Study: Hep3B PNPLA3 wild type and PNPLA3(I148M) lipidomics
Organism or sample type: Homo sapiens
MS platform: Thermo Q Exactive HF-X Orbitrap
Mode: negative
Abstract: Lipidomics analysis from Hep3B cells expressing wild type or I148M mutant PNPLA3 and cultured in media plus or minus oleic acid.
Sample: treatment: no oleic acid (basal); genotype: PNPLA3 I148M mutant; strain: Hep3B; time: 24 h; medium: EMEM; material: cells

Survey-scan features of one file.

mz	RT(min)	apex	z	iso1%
224.8032	0.56	3.7e4	-	-
210.8837	0.73	9.2e4	-	-
212.8814	0.73	6.2e4	-	-
221.9816	0.83	1.3e5	-	-
215.8681	0.83	5.4e4	-	-
238.9314	0.86	1.3e5	-	-
306.9190	0.86	1.2e5	-	-
374.9065	0.86	7.7e4	-	-
510.8812	0.86	6.0e4	-	-
308.9159	0.86	3.9e4	-	-
213.9634	0.86	3.6e4	-	-
384.9353	0.87	3.3e5	-	-
452.9226	0.87	2.3e5	1	9
520.9100	0.87	1.8e5	-	-
588.8976	0.87	1.7e5	-	-
298.9429	0.87	1.4e5	-	-
231.9918	0.87	1.1e5	-	-
226.9657	0.87	1.0e5	-	-
217.9761	0.87	8.2e4	-	-
202.9284	0.87	8.0e4	-	-
310.9309	0.87	6.7e4	-	-
646.8559	0.87	5.9e4	-	-
578.8686	0.87	5.5e4	-	-
442.8940	0.87	5.3e4	-	-
264.9342	0.87	4.7e4	-	-
332.9218	0.87	4.6e4	-	-
302.1011	0.87	4.5e4	-	-
294.9533	0.87	4.2e4	-	-
214.0481	0.87	4.1e4	-	-
400.9093	0.87	3.9e4	-	-
714.8437	0.87	3.6e4	-	-
656.8852	0.89	1.1e5	-	-
724.8730	0.89	8.7e4	-	-
213.0149	0.89	8.1e4	-	-
792.8605	0.89	4.8e4	-	-
289.1082	0.89	3.7e4	-	-
248.9021	0.90	1.3e5	1	10
249.0224	0.90	5.2e4	-	-
249.0573	0.90	4.6e4	-	-
216.8792	0.90	4.1e4	-	-
251.0959	0.92	9.6e4	1	14
222.8779	0.92	7.9e4	-	-
262.0748	0.92	4.1e4	-	-
242.9433	0.93	1.8e5	-	-
238.0719	0.93	1.2e5	1	14
257.0818	0.93	1.0e5	1	26
259.0975	0.93	8.5e4	-	-
263.0384	0.93	6.0e4	-	-
220.8771	0.93	5.9e4	-	-
365.1396	0.93	5.4e4	-	-
457.1659	0.93	5.3e4	-	-
341.0949	0.93	4.2e4	-	-
563.2074	0.93	3.9e4	-	-
333.1131	0.95	2.9e5	1	21
447.1343	0.95	2.5e5	1	25
351.1238	0.95	2.2e5	1	24
429.0800	0.95	1.8e5	1	31
623.2438	0.95	1.8e5	1	48
335.1290	0.95	1.3e5	1	21
439.1550	0.95	1.1e5	1	40
211.0760	0.95	8.1e4	-	-
441.1712	0.95	6.1e4	-	-
545.1967	0.95	5.6e4	1	36
363.1237	0.95	5.5e4	1	36
239.0923	0.95	5.4e4	-	-
205.0327	0.95	5.2e4	-	-
219.8783	0.95	5.0e4	-	-
304.1095	0.95	4.2e4	-	-
319.0973	0.95	4.0e4	-	-
419.1112	0.97	2.9e5	1	24
525.1530	0.97	1.8e5	1	33
435.1725	0.97	1.7e5	1	19
211.0971	0.97	1.3e5	1	10
729.2859	0.97	8.3e4	1	52
631.1948	0.97	7.5e4	1	37
922.4809	0.97	6.8e4	-	-
255.0665	0.97	5.2e4	-	-
215.1285	0.97	5.1e4	-	-
241.1443	0.97	4.7e4	-	-
543.0732	0.97	4.6e4	-	-
835.3277	0.97	4.3e4	1	44
443.1708	0.97	3.6e4	-	-
242.1759	0.98	2.3e5	1	15
491.1922	0.98	1.3e5	1	30
229.0866	0.98	7.3e4	1	17
475.1974	0.98	4.0e4	-	-
299.0262	0.98	3.6e4	-	-
473.1814	1.00	1.3e5	1	22
266.9888	1.00	1.0e5	1	14
329.2333	1.00	5.0e4	-	-
446.9053	1.00	4.8e4	-	-
514.8927	1.00	3.5e4	-	-
285.0768	1.01	1.9e5	1	20
239.0670	1.01	1.6e5	-	-
295.1549	1.01	1.5e5	1	14
229.1443	1.01	4.3e4	-	-
679.1358	1.01	4.2e4	-	-
445.1865	1.01	4.0e4	-	-
221.0815	1.01	3.9e4	-	-
213.0553	1.05	7.6e4	1	15
